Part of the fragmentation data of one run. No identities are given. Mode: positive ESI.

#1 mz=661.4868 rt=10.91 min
661.4836 100
661.6228 3

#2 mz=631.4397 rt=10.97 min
631.4366 100

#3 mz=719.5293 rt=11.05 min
719.5253 100
340.9049 1

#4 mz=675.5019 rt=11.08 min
675.4998 100

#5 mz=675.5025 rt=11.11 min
675.4993 100
675.6428 3

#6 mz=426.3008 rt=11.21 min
384.2884 100
394.2722 81
385.2932 77

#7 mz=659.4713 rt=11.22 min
659.4688 100
127.1189 1

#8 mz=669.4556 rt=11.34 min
669.4520 100
373.1808 2
312.2973 1
193.8499 1

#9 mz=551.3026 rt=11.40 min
551.2991 100
523.3049 3
522.2996 1
524.3107 1
519.2711 1
437.2687 1

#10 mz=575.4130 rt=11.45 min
575.4106 100

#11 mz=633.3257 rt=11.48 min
633.3246 100
513.3721 4
514.3726 1
553.3669 1
76.8786 1
72.0071 1
545.6069 1
404.8568 1
273.7755 1
121.1166 1

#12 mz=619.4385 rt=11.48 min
619.4371 100
618.4508 3

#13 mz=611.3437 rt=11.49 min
283.2624 100
284.2653 49
311.2936 12
255.2329 8

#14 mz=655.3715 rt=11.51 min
311.2932 100
283.2625 86
370.3268 37
398.3583 25
412.3583 25
284.2661 24
312.2954 23
399.3627 19
267.1546 18

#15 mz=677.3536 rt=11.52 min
677.3508 100
557.3992 4
270.0518 1
69.0370 1
114.9231 1
223.8221 1
173.8701 1
60.0631 1
389.4378 1
642.4193 1

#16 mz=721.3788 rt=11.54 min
601.4201 100
182.7823 35
320.9447 32
363.0274 30
508.0286 28
687.6954 28
104.8469 28
254.9694 27
366.8175 27
291.0015 27

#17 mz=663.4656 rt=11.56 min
663.4626 100
662.4700 4

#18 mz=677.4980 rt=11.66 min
677.4912 100
537.3984 1
410.1941 1
214.2401 1
94.0966 1
467.0924 1
152.8444 1
226.8718 1
373.8636 1
219.1429 1

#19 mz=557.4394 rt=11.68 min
557.4365 100
555.4212 5

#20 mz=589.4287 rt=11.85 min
589.4267 100

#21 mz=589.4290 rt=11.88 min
589.4265 100

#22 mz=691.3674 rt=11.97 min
571.4132 100
598.8940 34
175.9281 32
599.5075 30
470.2386 30
394.3162 29
541.1785 29
560.6085 29
307.1626 28
161.1201 27

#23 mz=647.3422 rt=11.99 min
647.3381 100
527.3865 3
414.9393 1
355.0320 1
156.9333 1
501.3575 1
92.9710 1
52.9931 1
208.0758 1
199.8889 1

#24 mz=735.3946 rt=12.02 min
735.3920 100
615.4343 2
54.0408 2
636.0222 1
656.9044 1
254.8207 1
146.8322 1
670.4721 1
692.8926 1
81.0339 1

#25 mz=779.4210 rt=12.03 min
779.4180 100
196.9624 1
775.9366 1
263.9202 1
92.9774 1
317.9119 1
58.9761 1
547.4271 1
301.2504 1
481.3548 1

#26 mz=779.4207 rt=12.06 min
654.2217 100
600.2384 99
249.9807 95
728.2498 93
640.5010 88
77.0723 87
321.2064 85
422.0803 84
122.9225 84
222.1443 84

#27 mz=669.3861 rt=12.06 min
312.2966 100
311.2932 97
313.3001 50
283.2624 49
284.2661 27
115.0859 26
365.3156 19
310.2821 18
285.2709 10
367.9834 9

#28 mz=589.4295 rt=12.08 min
589.4268 100

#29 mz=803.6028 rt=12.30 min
803.5974 100
127.8475 1
751.2943 1
608.9734 1
60.0076 1
458.3438 1
310.9300 1
611.8335 1
590.1952 1
461.0757 1

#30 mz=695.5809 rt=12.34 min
695.5770 100
311.2922 1
312.2958 1

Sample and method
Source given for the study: environmental samples
Acquired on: LTQ Orbitrap Elite
Preparation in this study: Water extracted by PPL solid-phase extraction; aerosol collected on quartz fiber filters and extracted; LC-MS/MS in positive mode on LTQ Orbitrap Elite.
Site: Tijuana River
Latitude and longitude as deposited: 32.55 N, 117.08 W
Extract: PPL solid-phase extraction
Material: seawater or river water
Setting: river water (Tijuana River)
Method: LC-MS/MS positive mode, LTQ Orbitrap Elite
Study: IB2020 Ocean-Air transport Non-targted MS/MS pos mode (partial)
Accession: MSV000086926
